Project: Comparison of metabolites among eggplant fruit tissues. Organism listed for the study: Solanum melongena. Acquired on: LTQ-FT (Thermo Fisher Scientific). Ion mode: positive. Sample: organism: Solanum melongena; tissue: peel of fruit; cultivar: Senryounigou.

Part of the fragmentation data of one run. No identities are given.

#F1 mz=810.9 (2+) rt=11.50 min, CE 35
peak, Mass, rel_int
1, 665.9, 127
2, 666.5, 116
3, 679.9, 321
4, 680.6, 338
5, 722.7, 123
6, 736.6, 999
7, 737.6, 152
8, 788.1, 143
9, 1065.5, 93
10, 1164.5, 162

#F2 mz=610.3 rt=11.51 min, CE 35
peak, Mass, rel_int
1, 195.1, 148
2, 236.3, 70
3, 365.2, 135
4, 368.3, 99
5, 397.3, 999
6, 398.3, 246
7, 436.2, 141
8, 448.3, 831
9, 449.3, 260
10, 577.3, 211

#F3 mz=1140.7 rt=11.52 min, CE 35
peak, Mass, rel_int
1, 1010.7, 53
2, 1053.5, 52
3, 1081.6, 999
4, 1082.6, 580
5, 1083.7, 168
6, 1084.6, 67
7, 1121.6, 354
8, 1122.7, 213
9, 1123.7, 98

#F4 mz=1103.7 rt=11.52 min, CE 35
peak, Mass, rel_int
1, 485.4, 136
2, 486.4, 114
3, 607.4, 105
4, 647.4, 211
5, 665.3, 999
6, 666.4, 311
7, 892.3, 210
8, 1043.5, 365
9, 1044.6, 208
10, 1083.6, 251

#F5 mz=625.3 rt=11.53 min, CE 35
peak, Mass, rel_int
1, 381.4, 94
2, 395.2, 159
3, 396.3, 47
4, 411.3, 48
5, 412.5, 61
6, 413.2, 520
7, 414.3, 121
8, 593.4, 125
9, 607.3, 999
10, 608.4, 262

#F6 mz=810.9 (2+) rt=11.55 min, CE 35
peak, Mass, rel_int
1, 666.1, 284
2, 679.9, 599
3, 680.5, 589
4, 722.7, 267
5, 736.4, 999
6, 737.1, 917
7, 787.9, 186
8, 788.6, 218
9, 1164.6, 397
10, 1165.6, 253

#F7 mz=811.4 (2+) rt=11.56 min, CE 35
peak, Mass, rel_int
1, 666.1, 154
2, 680.1, 556
3, 681.1, 120
4, 722.6, 158
5, 736.6, 999
6, 737.5, 132
7, 788.2, 187
8, 1164.6, 165
9, 1165.5, 99
10, 1221.6, 70

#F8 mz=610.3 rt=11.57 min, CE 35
peak, Mass, rel_int
1, 195.2, 137
2, 236.2, 80
3, 365.2, 112
4, 368.3, 115
5, 397.3, 999
6, 398.3, 251
7, 436.1, 118
8, 448.3, 881
9, 449.3, 243
10, 577.3, 260

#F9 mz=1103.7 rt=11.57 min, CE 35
peak, Mass, rel_int
1, 485.4, 173
2, 607.4, 134
3, 647.4, 231
4, 665.3, 999
5, 666.4, 438
6, 892.5, 139
7, 1043.5, 401
8, 1044.5, 203
9, 1083.6, 241
10, 1084.7, 179

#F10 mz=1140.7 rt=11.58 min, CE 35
peak, Mass, rel_int
1, 1010.5, 55
2, 1053.7, 54
3, 1081.6, 999
4, 1082.6, 514
5, 1083.7, 295
6, 1084.8, 82
7, 1121.7, 352
8, 1122.6, 205
9, 1123.7, 64

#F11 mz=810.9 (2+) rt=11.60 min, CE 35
peak, Mass, rel_int
1, 666.1, 145
2, 680.0, 631
3, 681.0, 134
4, 722.7, 200
5, 736.6, 999
6, 737.7, 159
7, 788.2, 155
8, 1164.5, 181
9, 1165.6, 119
10, 1222.6, 78

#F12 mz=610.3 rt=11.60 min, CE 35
peak, Mass, rel_int
1, 195.2, 142
2, 365.2, 125
3, 368.2, 124
4, 397.3, 919
5, 398.3, 271
6, 436.2, 125
7, 448.3, 999
8, 449.3, 269
9, 577.4, 196
10, 578.4, 87

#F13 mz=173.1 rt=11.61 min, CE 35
peak, Mass, rel_int
1, 114.2, 165
2, 126.0, 186
3, 128.2, 178
4, 132.1, 388
5, 145.2, 168
6, 151.8, 171
7, 153.4, 99
8, 154.3, 577
9, 155.1, 999
10, 156.1, 538

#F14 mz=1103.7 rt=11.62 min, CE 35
peak, Mass, rel_int
1, 485.4, 118
2, 486.3, 154
3, 607.3, 101
4, 647.3, 173
5, 665.3, 999
6, 666.3, 348
7, 892.5, 128
8, 1043.4, 253
9, 1044.5, 152
10, 1083.6, 239

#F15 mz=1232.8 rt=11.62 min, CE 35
peak, Mass, rel_int
1, 1043.5, 144
2, 1101.4, 999

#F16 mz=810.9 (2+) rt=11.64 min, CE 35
peak, Mass, rel_int
1, 665.9, 177
2, 666.6, 177
3, 680.0, 999
4, 680.9, 156
5, 722.7, 226
6, 736.3, 908
7, 737.1, 901
8, 788.1, 274
9, 1164.6, 257
10, 1165.6, 178

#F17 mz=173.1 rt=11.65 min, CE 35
peak, Mass, rel_int
1, 114.0, 170
2, 127.1, 82
3, 128.2, 133
4, 132.1, 394
5, 145.1, 145
6, 151.1, 82
7, 154.1, 258
8, 155.1, 999
9, 156.1, 521
10, 165.3, 474

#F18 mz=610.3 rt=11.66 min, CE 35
peak, Mass, rel_int
1, 195.1, 135
2, 236.1, 77
3, 365.3, 121
4, 368.2, 113
5, 397.2, 999
6, 398.3, 251
7, 436.2, 168
8, 448.3, 924
9, 449.3, 210
10, 577.4, 227

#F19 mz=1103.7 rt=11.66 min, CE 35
peak, Mass, rel_int
1, 486.4, 100
2, 647.3, 208
3, 648.4, 99
4, 665.3, 999
5, 666.3, 260
6, 892.4, 127
7, 1043.4, 275
8, 1044.4, 256
9, 1083.7, 96
10, 1084.7, 159

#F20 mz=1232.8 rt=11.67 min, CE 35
peak, Mass, rel_int
1, 665.4, 260
2, 892.6, 95
3, 1101.5, 999

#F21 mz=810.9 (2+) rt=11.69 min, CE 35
peak, Mass, rel_int
1, 666.1, 301
2, 679.9, 611
3, 680.6, 521
4, 722.6, 209
5, 736.3, 860
6, 737.1, 999
7, 788.2, 310
8, 1065.6, 152
9, 1164.6, 348
10, 1165.6, 173

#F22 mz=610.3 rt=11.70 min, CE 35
peak, Mass, rel_int
1, 195.2, 134
2, 236.3, 81
3, 365.3, 110
4, 397.3, 999
5, 398.4, 217
6, 436.2, 116
7, 448.3, 947
8, 449.3, 224
9, 577.3, 214
10, 578.4, 79

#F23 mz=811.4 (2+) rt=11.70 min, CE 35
peak, Mass, rel_int
1, 666.0, 136
2, 679.8, 366
3, 680.5, 433
4, 722.7, 162
5, 736.6, 999
6, 737.5, 228
7, 788.2, 188
8, 1065.6, 93
9, 1164.6, 204
10, 1165.6, 101

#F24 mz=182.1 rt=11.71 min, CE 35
peak, Mass, rel_int
1, 136.1, 271
2, 165.0, 999
3, 166.0, 95

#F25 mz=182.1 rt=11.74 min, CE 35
peak, Mass, rel_int
1, 136.1, 270
2, 165.1, 999
3, 166.1, 93

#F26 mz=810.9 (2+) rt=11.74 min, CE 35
peak, Mass, rel_int
1, 666.1, 176
2, 679.8, 373
3, 680.5, 355
4, 722.6, 128
5, 736.6, 999
6, 737.6, 218
7, 787.9, 102
8, 788.6, 119
9, 1164.5, 173
10, 1165.5, 108

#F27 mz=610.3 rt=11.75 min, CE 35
peak, Mass, rel_int
1, 195.1, 176
2, 236.0, 78
3, 365.2, 134
4, 368.2, 92
5, 397.2, 999
6, 398.3, 298
7, 436.2, 140
8, 448.3, 980
9, 449.3, 213
10, 577.3, 197

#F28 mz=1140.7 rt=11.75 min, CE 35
peak, Mass, rel_int
1, 1010.7, 51
2, 1053.5, 59
3, 1081.6, 999
4, 1082.6, 538
5, 1083.7, 211
6, 1084.7, 82
7, 1121.6, 474
8, 1122.7, 201
9, 1123.7, 117

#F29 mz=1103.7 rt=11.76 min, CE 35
peak, Mass, rel_int
1, 485.3, 91
2, 607.4, 99
3, 647.4, 272
4, 665.4, 999
5, 666.4, 298
6, 892.4, 108
7, 1043.5, 368
8, 1044.5, 258
9, 1083.6, 202
10, 1084.7, 95

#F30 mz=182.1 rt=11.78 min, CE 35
peak, Mass, rel_int
1, 136.1, 277
2, 165.1, 999
3, 166.1, 89

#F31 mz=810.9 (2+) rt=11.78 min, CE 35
peak, Mass, rel_int
1, 666.2, 170
2, 680.2, 607
3, 723.2, 107
4, 736.6, 999
5, 737.6, 160
6, 788.1, 99
7, 793.3, 76
8, 1065.5, 77
9, 1164.6, 193
10, 1165.6, 95

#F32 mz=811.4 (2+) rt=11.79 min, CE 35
peak, Mass, rel_int
1, 666.1, 162
2, 679.8, 338
3, 680.4, 206
4, 681.1, 97
5, 722.7, 149
6, 736.7, 999
7, 737.6, 231
8, 788.1, 158
9, 1164.6, 196
10, 1165.5, 142

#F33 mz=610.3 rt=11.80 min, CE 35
peak, Mass, rel_int
1, 195.2, 127
2, 236.2, 81
3, 365.3, 109
4, 368.3, 120
5, 397.2, 999
6, 398.4, 207
7, 436.4, 118
8, 448.3, 863
9, 449.3, 206
10, 577.3, 197

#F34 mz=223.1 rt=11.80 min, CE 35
peak, Mass, rel_int
1, 176.6, 177
2, 177.2, 312
3, 182.1, 92
4, 183.0, 318
5, 194.1, 104
6, 195.0, 243
7, 205.1, 162
8, 206.2, 186
9, 207.2, 999
10, 215.6, 87

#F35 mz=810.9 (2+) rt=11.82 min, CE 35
peak, Mass, rel_int
1, 666.2, 361
2, 680.0, 999
3, 681.1, 167
4, 722.7, 352
5, 736.4, 969
6, 737.2, 977
7, 788.2, 354
8, 1164.6, 289
9, 1165.6, 229
10, 1221.6, 156

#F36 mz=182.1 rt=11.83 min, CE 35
peak, Mass, rel_int
1, 136.1, 255
2, 165.1, 999
3, 166.1, 94

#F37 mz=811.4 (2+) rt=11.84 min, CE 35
peak, Mass, rel_int
1, 665.9, 102
2, 666.6, 101
3, 679.9, 369
4, 680.6, 344
5, 722.7, 179
6, 736.6, 999
7, 737.6, 239
8, 788.1, 165
9, 1164.6, 169
10, 1165.7, 112

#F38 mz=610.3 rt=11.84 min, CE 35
peak, Mass, rel_int
1, 195.2, 126
2, 236.2, 77
3, 365.2, 133
4, 368.3, 112
5, 397.3, 966
6, 398.3, 210
7, 436.3, 112
8, 448.2, 999
9, 449.2, 206
10, 577.3, 202

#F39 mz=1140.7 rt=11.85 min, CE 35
peak, Mass, rel_int
1, 1081.7, 999
2, 1082.7, 595
3, 1083.7, 241
4, 1121.7, 346
5, 1122.6, 223
6, 1123.7, 82

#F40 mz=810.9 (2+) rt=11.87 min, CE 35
peak, Mass, rel_int
1, 665.9, 132
2, 679.9, 410
3, 680.5, 324
4, 722.7, 191
5, 736.7, 999
6, 737.5, 205
7, 788.0, 191
8, 1065.5, 95
9, 1164.6, 207
10, 1165.6, 112

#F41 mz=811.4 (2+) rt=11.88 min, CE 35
peak, Mass, rel_int
1, 666.1, 133
2, 679.8, 359
3, 680.6, 277
4, 722.7, 154
5, 736.6, 999
6, 737.6, 189
7, 788.1, 147
8, 1065.5, 82
9, 1164.6, 182
10, 1165.6, 112

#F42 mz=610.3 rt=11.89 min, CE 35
peak, Mass, rel_int
1, 195.1, 182
2, 236.2, 98
3, 365.3, 92
4, 368.3, 72
5, 397.2, 999
6, 398.3, 238
7, 436.3, 144
8, 448.3, 947
9, 449.4, 202
10, 577.3, 202

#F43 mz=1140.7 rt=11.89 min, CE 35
peak, Mass, rel_int
1, 1011.6, 61
2, 1081.6, 999
3, 1082.6, 513
4, 1083.7, 226
5, 1084.7, 43
6, 1121.6, 406
7, 1122.6, 180
8, 1123.7, 101

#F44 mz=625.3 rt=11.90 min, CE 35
peak, Mass, rel_int
1, 195.1, 78
2, 395.4, 249
3, 411.4, 87
4, 413.2, 712
5, 414.1, 167
6, 448.4, 59
7, 593.4, 202
8, 594.3, 50
9, 607.3, 999
10, 608.4, 324

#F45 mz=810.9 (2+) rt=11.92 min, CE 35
peak, Mass, rel_int
1, 665.9, 189
2, 680.1, 999
3, 681.1, 238
4, 722.4, 162
5, 736.4, 919
6, 737.1, 969
7, 788.1, 267
8, 1164.6, 345
9, 1165.6, 193
10, 1221.7, 153

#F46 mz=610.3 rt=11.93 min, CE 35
peak, Mass, rel_int
1, 195.1, 168
2, 236.2, 77
3, 365.3, 110
4, 397.3, 999
5, 398.3, 225
6, 436.2, 146
7, 448.2, 882
8, 449.3, 237
9, 577.3, 259
10, 578.3, 78

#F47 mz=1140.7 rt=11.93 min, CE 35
peak, Mass, rel_int
1, 1081.6, 999
2, 1082.6, 576
3, 1083.7, 163
4, 1084.8, 60
5, 1121.7, 343
6, 1122.7, 156
7, 1123.7, 65

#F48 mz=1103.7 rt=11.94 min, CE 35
peak, Mass, rel_int
1, 485.3, 125
2, 647.3, 237
3, 648.4, 122
4, 665.3, 999
5, 666.4, 361
6, 892.3, 145
7, 1043.5, 304
8, 1044.6, 140
9, 1083.6, 162
10, 1084.7, 175

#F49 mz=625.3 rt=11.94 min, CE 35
peak, Mass, rel_int
1, 381.2, 123
2, 395.3, 91
3, 396.4, 58
4, 411.3, 88
5, 413.3, 576
6, 414.4, 67
7, 450.2, 57
8, 593.4, 194
9, 607.3, 999
10, 608.5, 318

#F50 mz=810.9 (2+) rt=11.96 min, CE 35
peak, Mass, rel_int
1, 666.6, 152
2, 679.8, 339
3, 680.6, 412
4, 722.6, 198
5, 736.7, 999
6, 737.6, 203
7, 788.2, 173
8, 793.5, 115
9, 1164.6, 245
10, 1165.6, 113

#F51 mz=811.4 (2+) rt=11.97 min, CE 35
peak, Mass, rel_int
1, 666.1, 204
2, 680.1, 786
3, 681.1, 213
4, 722.6, 241
5, 736.4, 959
6, 737.1, 999
7, 788.2, 340
8, 1164.6, 268
9, 1165.6, 197
10, 1221.6, 196

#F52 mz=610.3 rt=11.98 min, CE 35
peak, Mass, rel_int
1, 195.1, 143
2, 365.2, 149
3, 368.2, 115
4, 397.3, 962
5, 398.4, 246
6, 436.4, 124
7, 448.3, 999
8, 449.4, 252
9, 577.4, 274
10, 578.3, 101

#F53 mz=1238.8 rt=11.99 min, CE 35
peak, Mass, rel_int
1, 665.3, 82
2, 1101.4, 999
3, 1102.5, 141

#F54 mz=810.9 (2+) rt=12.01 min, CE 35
peak, Mass, rel_int
1, 666.2, 126
2, 680.1, 580
3, 681.0, 124
4, 722.7, 142
5, 736.7, 999
6, 737.6, 197
7, 788.0, 148
8, 1065.5, 110
9, 1164.6, 194
10, 1165.6, 136

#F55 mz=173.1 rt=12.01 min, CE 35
peak, Mass, rel_int
1, 114.2, 55
2, 127.2, 131
3, 128.1, 197
4, 132.1, 999
5, 145.2, 191
6, 146.2, 77
7, 154.1, 137
8, 155.2, 717
9, 156.2, 445
10, 158.3, 63

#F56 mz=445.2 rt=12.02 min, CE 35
peak, Mass, rel_int
1, 146.2, 999
2, 290.2, 81
3, 308.0, 731

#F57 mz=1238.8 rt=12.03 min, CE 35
peak, Mass, rel_int
1, 665.3, 87
2, 1043.5, 41
3, 1083.6, 61
4, 1101.5, 999
5, 1102.6, 134

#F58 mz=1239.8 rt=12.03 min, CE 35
peak, Mass, rel_int
1, 665.3, 61
2, 1043.5, 40
3, 1101.5, 999
4, 1102.5, 394

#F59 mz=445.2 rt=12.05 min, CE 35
peak, Mass, rel_int
1, 146.1, 999
2, 287.1, 41
3, 290.1, 67
4, 307.9, 664
5, 309.0, 43

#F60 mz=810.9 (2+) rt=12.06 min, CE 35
peak, Mass, rel_int
1, 666.1, 167
2, 680.1, 465
3, 681.0, 122
4, 722.4, 94
5, 723.1, 92
6, 736.6, 999
7, 737.5, 161
8, 788.2, 155
9, 1164.6, 194
10, 1165.6, 95

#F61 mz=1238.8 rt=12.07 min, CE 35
peak, Mass, rel_int
1, 665.4, 134
2, 1043.4, 69
3, 1101.5, 999
4, 1102.5, 130

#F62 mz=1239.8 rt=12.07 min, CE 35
peak, Mass, rel_int
1, 665.3, 90
2, 1043.4, 75
3, 1101.5, 999
4, 1102.5, 447

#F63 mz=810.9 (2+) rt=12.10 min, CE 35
peak, Mass, rel_int
1, 666.1, 269
2, 680.1, 999
3, 681.0, 165
4, 722.6, 261
5, 736.4, 914
6, 737.1, 875
7, 788.2, 253
8, 1164.6, 292
9, 1165.6, 195
10, 1222.5, 125

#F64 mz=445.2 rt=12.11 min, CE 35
peak, Mass, rel_int
1, 138.1, 47
2, 146.1, 999
3, 147.2, 48
4, 152.1, 80
5, 290.1, 237
6, 308.0, 783
7, 309.1, 63

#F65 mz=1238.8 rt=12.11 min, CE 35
peak, Mass, rel_int
1, 665.3, 150
2, 1043.4, 70
3, 1101.5, 999
4, 1102.5, 145

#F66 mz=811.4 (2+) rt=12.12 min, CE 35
peak, Mass, rel_int
1, 666.2, 180
2, 679.9, 353
3, 680.6, 406
4, 723.0, 110
5, 736.6, 999
6, 737.6, 217
7, 788.1, 178
8, 1164.6, 179
9, 1165.7, 137
10, 1221.6, 93

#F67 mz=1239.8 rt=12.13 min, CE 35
peak, Mass, rel_int
1, 1043.5, 50
2, 1101.4, 999
3, 1102.5, 547
4, 1103.5, 58

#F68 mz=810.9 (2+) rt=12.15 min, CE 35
peak, Mass, rel_int
1, 665.9, 98
2, 679.8, 298
3, 680.6, 438
4, 722.6, 161
5, 736.6, 999
6, 737.6, 180
7, 788.2, 163
8, 1065.6, 88
9, 1164.6, 197
10, 1221.6, 89

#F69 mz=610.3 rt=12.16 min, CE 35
peak, Mass, rel_int
1, 195.2, 181
2, 236.2, 97
3, 365.3, 109
4, 368.3, 136
5, 397.3, 961
6, 398.3, 233
7, 436.2, 109
8, 448.3, 999
9, 449.3, 230
10, 577.3, 248

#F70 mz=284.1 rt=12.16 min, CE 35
peak, Mass, rel_int
1, 152.0, 999

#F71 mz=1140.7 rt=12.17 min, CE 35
peak, Mass, rel_int
1, 1010.7, 59
2, 1054.8, 52
3, 1081.6, 999
4, 1082.7, 819
5, 1083.7, 276
6, 1084.7, 95
7, 1112.6, 41
8, 1121.8, 521
9, 1122.7, 223
10, 1123.7, 135

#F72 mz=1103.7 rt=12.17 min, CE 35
peak, Mass, rel_int
1, 486.3, 208
2, 647.3, 210
3, 665.3, 999
4, 666.3, 391
5, 667.4, 125
6, 892.4, 170
7, 1043.5, 330
8, 1044.6, 189
9, 1083.6, 253
10, 1084.7, 171

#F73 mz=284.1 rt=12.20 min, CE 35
peak, Mass, rel_int
1, 152.1, 999

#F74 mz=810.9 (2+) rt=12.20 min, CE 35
peak, Mass, rel_int
1, 666.1, 253
2, 680.1, 943
3, 681.0, 129
4, 722.4, 139
5, 723.0, 176
6, 736.4, 999
7, 737.1, 910
8, 788.1, 260
9, 1164.6, 276
10, 1165.7, 181

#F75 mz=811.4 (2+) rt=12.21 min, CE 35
peak, Mass, rel_int
1, 680.1, 984
2, 681.1, 236
3, 722.6, 271
4, 736.3, 999
5, 737.1, 961
6, 788.0, 178
7, 793.2, 151
8, 1065.6, 153
9, 1164.5, 300
10, 1165.6, 238

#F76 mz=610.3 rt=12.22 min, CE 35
peak, Mass, rel_int
1, 195.1, 172
2, 236.1, 92
3, 365.2, 108
4, 368.3, 115
5, 397.2, 999
6, 398.2, 243
7, 436.3, 129
8, 448.2, 895
9, 449.3, 276
10, 577.4, 252

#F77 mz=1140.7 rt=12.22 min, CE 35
peak, Mass, rel_int
1, 1010.6, 59
2, 1053.7, 43
3, 1081.7, 999
4, 1082.7, 524
5, 1083.6, 227
6, 1111.8, 43
7, 1121.7, 389
8, 1122.6, 277
9, 1123.7, 83

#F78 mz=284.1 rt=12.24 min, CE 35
peak, Mass, rel_int
1, 152.1, 999

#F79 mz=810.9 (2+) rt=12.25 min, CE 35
peak, Mass, rel_int
1, 666.0, 162
2, 680.1, 999
3, 681.0, 154
4, 722.5, 160
5, 736.4, 905
6, 737.1, 879
7, 788.1, 309
8, 1164.6, 315
9, 1165.6, 189
10, 1221.6, 148

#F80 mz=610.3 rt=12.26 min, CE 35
peak, Mass, rel_int
1, 195.2, 158
2, 236.3, 60
3, 365.3, 136
4, 368.3, 81
5, 397.3, 934
6, 398.3, 244
7, 436.3, 146
8, 448.2, 999
9, 449.3, 216
10, 577.3, 227

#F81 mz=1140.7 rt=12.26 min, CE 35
peak, Mass, rel_int
1, 1010.5, 44
2, 1081.6, 999
3, 1082.7, 615
4, 1083.7, 284
5, 1084.8, 40
6, 1121.6, 366
7, 1122.7, 302
8, 1123.6, 95

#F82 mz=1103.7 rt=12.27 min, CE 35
peak, Mass, rel_int
1, 486.3, 179
2, 607.4, 155
3, 647.3, 222
4, 665.4, 999
5, 666.4, 398
6, 892.4, 100
7, 1043.4, 360
8, 1044.5, 245
9, 1083.7, 237
10, 1084.8, 151

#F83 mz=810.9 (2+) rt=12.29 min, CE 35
peak, Mass, rel_int
1, 666.1, 311
2, 680.1, 993
3, 681.0, 182
4, 723.0, 185
5, 736.4, 999
6, 737.1, 892
7, 788.1, 315
8, 1164.6, 318
9, 1165.6, 202
10, 1221.6, 187

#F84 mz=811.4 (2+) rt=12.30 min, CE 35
peak, Mass, rel_int
1, 665.8, 124
2, 666.7, 100
3, 679.8, 359
4, 680.5, 307
5, 722.7, 159
6, 736.6, 999
7, 737.5, 257
8, 788.0, 118
9, 1164.6, 205
10, 1165.6, 112

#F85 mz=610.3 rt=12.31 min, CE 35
peak, Mass, rel_int
1, 195.1, 161
2, 365.4, 142
3, 368.3, 115
4, 397.2, 950
5, 398.3, 264
6, 436.3, 157
7, 448.2, 999
8, 449.3, 258
9, 577.4, 202
10, 578.4, 67

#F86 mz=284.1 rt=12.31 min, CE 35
peak, Mass, rel_int
1, 152.1, 999
2, 153.1, 86
3, 267.1, 42

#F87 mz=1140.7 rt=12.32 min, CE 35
peak, Mass, rel_int
1, 1011.4, 49
2, 1053.6, 42
3, 1081.6, 999
4, 1082.6, 528
5, 1083.7, 201
6, 1084.8, 68
7, 1121.7, 459
8, 1122.7, 188
9, 1123.6, 84

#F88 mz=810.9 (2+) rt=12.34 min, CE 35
peak, Mass, rel_int
1, 666.1, 192
2, 679.8, 378
3, 680.6, 346
4, 722.6, 156
5, 736.6, 999
6, 737.6, 178
7, 788.1, 155
8, 1164.6, 218
9, 1165.5, 134
10, 1221.6, 93

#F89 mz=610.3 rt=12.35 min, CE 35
peak, Mass, rel_int
1, 195.1, 190
2, 236.2, 90
3, 365.3, 103
4, 368.3, 102
5, 397.3, 955
6, 398.3, 273
7, 436.2, 156
8, 448.3, 999
9, 449.4, 228
10, 577.3, 261

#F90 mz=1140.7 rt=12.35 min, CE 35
peak, Mass, rel_int
1, 1010.6, 44
2, 1053.6, 40
3, 1081.6, 999
4, 1082.6, 591
5, 1083.6, 293
6, 1121.7, 323
7, 1122.6, 248
8, 1123.8, 68
9, 1124.6, 43

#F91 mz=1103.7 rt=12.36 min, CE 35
peak, Mass, rel_int
1, 485.3, 116
2, 486.4, 129
3, 647.3, 145
4, 665.3, 999
5, 666.3, 328
6, 892.4, 163
7, 1043.5, 273
8, 1044.5, 238
9, 1083.7, 219
10, 1084.6, 141

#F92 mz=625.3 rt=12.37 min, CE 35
peak, Mass, rel_int
1, 381.3, 83
2, 395.4, 206
3, 396.3, 55
4, 411.3, 62
5, 413.3, 463
6, 414.4, 167
7, 593.5, 153
8, 607.4, 999
9, 608.4, 363
10, 609.5, 58

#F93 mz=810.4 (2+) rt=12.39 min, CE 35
peak, Mass, rel_int
1, 666.1, 134
2, 680.1, 546
3, 681.2, 95
4, 722.7, 152
5, 736.6, 999
6, 737.4, 120
7, 788.0, 147
8, 1164.6, 169
9, 1165.5, 89
10, 1221.6, 108

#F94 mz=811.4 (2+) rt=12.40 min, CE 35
peak, Mass, rel_int
1, 665.8, 123
2, 679.8, 349
3, 680.6, 338
4, 722.6, 116
5, 736.7, 999
6, 737.6, 194
7, 788.0, 151
8, 1065.5, 82
9, 1164.6, 217
10, 1165.7, 110

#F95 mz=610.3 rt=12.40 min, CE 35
peak, Mass, rel_int
1, 195.1, 169
2, 236.3, 86
3, 365.1, 117
4, 368.2, 114
5, 397.3, 940
6, 398.3, 222
7, 436.2, 82
8, 448.3, 999
9, 449.3, 237
10, 577.3, 214

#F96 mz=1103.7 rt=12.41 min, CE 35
peak, Mass, rel_int
1, 485.4, 108
2, 486.3, 115
3, 647.3, 274
4, 665.3, 999
5, 666.4, 274
6, 667.4, 104
7, 1043.5, 335
8, 1044.5, 233
9, 1083.7, 171
10, 1084.6, 144

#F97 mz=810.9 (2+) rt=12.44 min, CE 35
peak, Mass, rel_int
1, 666.1, 275
2, 680.1, 999
3, 681.1, 177
4, 722.6, 267
5, 736.4, 892
6, 737.1, 913
7, 788.1, 231
8, 1164.6, 342
9, 1165.6, 157
10, 1221.6, 180

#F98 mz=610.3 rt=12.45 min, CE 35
peak, Mass, rel_int
1, 195.2, 163
2, 236.2, 93
3, 365.3, 124
4, 368.3, 111
5, 397.2, 985
6, 398.3, 278
7, 436.2, 144
8, 448.3, 999
9, 449.3, 192
10, 577.4, 247

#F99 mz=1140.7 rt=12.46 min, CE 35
peak, Mass, rel_int
1, 1010.8, 50
2, 1081.6, 999
3, 1082.7, 609
4, 1083.7, 208
5, 1084.7, 70
6, 1121.7, 344
7, 1122.7, 196
8, 1123.6, 137

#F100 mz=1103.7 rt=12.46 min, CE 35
peak, Mass, rel_int
1, 485.3, 116
2, 486.3, 110
3, 607.2, 92
4, 647.3, 200
5, 665.4, 999
6, 666.4, 253
7, 892.4, 88
8, 1043.5, 287
9, 1044.5, 225
10, 1083.6, 211
